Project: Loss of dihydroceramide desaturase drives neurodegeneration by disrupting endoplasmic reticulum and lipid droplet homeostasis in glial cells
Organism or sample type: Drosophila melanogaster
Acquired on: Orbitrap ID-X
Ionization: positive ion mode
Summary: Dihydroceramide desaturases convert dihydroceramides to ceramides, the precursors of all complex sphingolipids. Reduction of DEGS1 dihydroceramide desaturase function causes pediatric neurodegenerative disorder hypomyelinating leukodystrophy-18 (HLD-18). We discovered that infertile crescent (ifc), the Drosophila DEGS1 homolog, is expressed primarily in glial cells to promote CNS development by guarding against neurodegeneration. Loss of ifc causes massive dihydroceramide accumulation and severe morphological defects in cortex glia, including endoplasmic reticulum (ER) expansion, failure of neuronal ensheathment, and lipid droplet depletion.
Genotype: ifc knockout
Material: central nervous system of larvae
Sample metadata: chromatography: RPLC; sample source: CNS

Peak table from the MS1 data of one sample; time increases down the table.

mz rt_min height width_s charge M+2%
519.139 8.36 4.8e4 5 1 -
537.150 8.37 6.7e4 6 1 27
585.205 8.37 5.1e4 6 - -
579.427 8.39 7.6e4 6 1 -
456.405 8.39 4.0e4 12 1 -
531.408 8.43 1.1e5 2 1 -
576.466 8.43 4.7e4 2 - -
557.413 8.45 6.9e4 6 2 -
462.967 8.54 7.1e4 2 - -
535.400 8.54 6.5e4 6 2 -
448.915 8.54 4.6e4 3 - -
420.920 8.54 4.2e4 3 - -
484.436 8.64 8.4e4 8 1 -
513.387 8.64 5.8e4 5 2 -
531.408 8.67 5.0e4 3 - -
794.526 8.67 4.3e4 7 2 -
462.967 8.69 6.6e4 2 - -
420.920 8.69 4.7e4 3 - -
448.915 8.69 4.4e4 2 - -
432.388 8.69 9.2e4 7 - -
253.239 8.69 4.2e4 14 - -
473.431 8.71 6.9e4 6 1 -
430.364 8.71 4.9e4 7 1 -
228.196 8.72 8.0e4 8 - -
225.207 8.72 8.0e4 21 1 -
491.374 8.72 4.5e4 6 1 -
964.714 8.72 4.1e4 5 1 18
531.408 8.78 7.2e4 2 - -
532.384 8.78 4.1e4 3 - -
772.513 8.79 7.0e4 5 2 -
462.967 8.79 1.4e5 2 - -
420.920 8.79 8.8e4 3 - -
448.915 8.79 8.1e4 3 - -
547.403 8.83 5.6e4 6 - -
920.688 8.83 5.1e4 6 1 -
462.967 8.84 5.1e4 2 - -
636.424 8.91 2.1e5 10 1 8
750.500 8.91 8.6e4 5 2 -
543.383 8.91 7.9e4 6 1 -
462.967 8.94 4.2e4 2 - -
876.662 8.95 5.6e4 6 1 16
421.195 8.98 8.7e4 6 1 -
728.487 9.02 1.3e5 5 2 -
832.636 9.05 5.5e4 6 - -
706.474 9.14 1.5e5 6 2 -
450.379 9.15 4.8e4 9 - -
415.342 9.16 1.6e5 7 1 -
455.334 9.16 1.1e5 7 1 -
478.410 9.17 1.9e5 7 1 -
788.610 9.17 4.9e4 7 - -
738.426 9.23 1.0e5 5 1 12
654.332 9.23 1.2e5 6 1 -
724.410 9.23 1.0e5 5 1 12
682.363 9.25 1.5e5 6 1 -
684.461 9.27 1.9e5 5 2 -
445.120 9.27 7.3e4 5 1 20
744.583 9.28 4.6e4 6 1 -
277.927 9.32 5.1e4 121 - -
792.791 9.37 1.2e5 138 - -
282.906 9.37 5.5e4 138 - -
456.828 9.37 6.2e4 134 - -
547.403 9.38 4.7e4 5 1 -
990.736 9.40 4.7e4 125 - -
1306.861 9.40 4.7e4 6 1 34
304.888 9.40 4.4e4 137 - -
700.557 9.40 4.0e4 6 1 -
662.448 9.41 2.2e5 6 2 -
698.341 9.43 4.4e4 6 1 -
640.434 9.54 2.4e5 6 2 -
1262.834 9.54 7.2e4 6 - -
1263.838 9.56 4.9e4 6 1 -
421.195 9.58 5.7e4 7 - -
253.239 9.60 4.3e4 10 - -
547.403 9.61 4.8e4 5 1 -
592.461 9.61 4.4e4 5 1 -
530.348 9.63 9.4e4 9 1 -
769.671 9.63 6.7e4 5 - -
341.305 9.63 6.3e4 7 1 -
830.738 9.63 5.9e4 120 - -
836.755 9.63 4.2e4 71 - -
770.668 9.64 2.6e5 5 1 14
595.209 9.64 1.2e5 7 1 -
573.227 9.64 1.0e5 7 1 -
808.757 9.64 7.0e4 140 - -
225.207 9.65 9.8e4 10 1 -
443.268 9.65 6.5e4 7 1 -
610.810 9.67 1.4e5 336 - -
545.387 9.67 4.4e4 5 - -
590.445 9.67 4.2e4 5 1 -
1218.808 9.69 9.9e4 6 1 25
618.421 9.70 2.5e5 6 2 -
769.547 9.74 4.4e4 7 2 -
747.534 9.80 6.7e4 7 2 -
440.863 9.81 1.9e5 132 - -
638.809 9.81 8.7e4 124 - -
660.791 9.83 4.3e4 71 - -
242.917 9.84 1.4e5 141 - -
596.408 9.85 2.4e5 5 2 -
1174.782 9.85 1.3e5 5 1 30
434.846 9.87 1.3e5 136 - -
725.521 9.89 8.5e4 7 2 -
654.774 9.89 5.8e4 123 - -
814.773 9.92 6.5e4 131 - -
462.845 9.93 8.2e4 119 - -
590.445 9.94 3.9e4 5 1 -
704.009 9.95 8.1e4 6 1 -
460.269 9.96 9.6e4 4 - -
534.436 9.96 4.7e4 4 1 -
968.754 9.96 7.4e4 148 - -
595.208 9.97 1.9e5 14 - -
703.508 9.97 1.1e5 6 - -
601.225 9.97 1.1e5 13 1 -
793.154 9.97 7.9e4 14 - -
396.887 9.97 4.8e4 266 - -
769.671 9.98 1.3e5 5 - -
732.553 9.98 6.1e4 7 - -
581.811 9.98 4.7e4 6 - -
572.851 9.99 4.1e4 15 - -
588.828 10.00 2.1e5 137 - -
787.658 10.00 1.7e5 7 - -
1130.755 10.00 1.7e5 6 1 29
210.134 10.00 1.4e5 190 - -
783.663 10.00 9.2e4 10 1 19
962.738 10.00 8.6e4 15 - -
511.361 10.00 6.5e4 5 1 -
984.721 10.00 5.2e4 232 - -
579.231 10.00 4.2e4 12 1 -
954.520 10.00 4.0e4 11 - -
574.395 10.00 1.2e5 6 2 -
768.651 10.01 1.1e5 7 - -
763.566 10.02 1.6e5 7 1 9
741.640 10.02 1.6e5 6 - -
764.606 10.02 1.5e5 6 - -
1138.701 10.02 5.3e4 10 - -
786.662 10.02 5.0e4 7 - -
788.661 10.02 4.8e4 6 1 -
771.653 10.02 4.4e4 6 - -
407.294 10.02 4.2e4 6 - -
924.790 10.02 1.7e5 11 - -
902.809 10.02 1.3e5 9 - -
741.612 10.02 1.2e5 6 - -
557.443 10.02 1.1e5 5 2 -
557.249 10.02 8.4e4 9 1 -
431.909 10.02 7.5e4 7 - -
762.653 10.02 6.9e4 6 1 -
880.827 10.02 6.5e4 7 - -
780.191 10.02 6.1e4 5 1 46
931.534 10.03 2.4e5 7 1 14
528.899 10.03 2.2e5 9 - -
376.342 10.03 1.6e5 7 1 -
704.863 10.03 1.5e5 7 - -
742.810 10.03 1.4e5 7 - -
759.650 10.03 1.2e5 7 - -
1100.753 10.03 8.7e4 10 - -
749.190 10.03 6.8e4 6 1 -
818.566 10.03 6.7e4 7 1 -
550.869 10.03 6.5e4 5 - -
1078.772 10.03 5.9e4 8 - -
1116.719 10.03 5.4e4 8 - -
374.905 10.03 5.1e4 8 - -
450.940 10.03 4.4e4 8 - -
764.792 10.04 1.6e5 12 1 -
940.756 10.04 9.1e4 8 - -
408.893 10.04 9.0e4 8 - -
427.290 10.04 8.7e4 8 1 13
198.953 10.04 7.8e4 122 - -
511.255 10.04 6.0e4 11 - -
918.774 10.04 5.5e4 6 - -
460.258 10.04 4.9e4 10 1 -
770.650 10.04 2.0e5 7 - -
749.598 10.04 1.7e5 6 - -
681.494 10.04 1.1e5 8 2 -
513.843 10.04 1.0e5 2 - -
397.271 10.04 9.6e4 8 - -
767.609 10.04 8.5e4 6 1 -
402.339 10.04 7.9e4 7 1 -
781.577 10.04 7.2e4 7 - -
736.597 10.04 4.6e4 6 2 -
403.233 10.04 4.2e4 12 - -
770.535 10.05 1.2e5 2 1 -
531.408 10.05 1.1e5 7 1 -
453.254 10.05 7.1e4 2 - -
758.569 10.05 6.3e4 7 1 -
471.264 10.05 5.6e4 2 - -
458.233 10.05 5.2e4 2 - -
588.191 10.05 4.7e4 3 - -
786.775 10.08 1.0e5 236 - -
771.172 10.08 7.2e4 12 - -
953.516 10.08 7.1e4 11 - -
404.373 10.10 9.5e4 9 1 -
787.682 10.11 1.0e5 6 - -
623.448 10.12 1.1e5 10 - -
596.212 10.12 5.0e4 14 - -
815.136 10.12 5.8e4 7 - -
530.348 10.14 1.1e5 7 1 -
659.481 10.14 1.5e5 6 2 -
1086.729 10.18 2.0e5 5 1 23
552.382 10.19 1.2e5 5 2 -
637.468 10.22 1.9e5 7 2 -
368.425 10.27 4.9e4 34 1 -
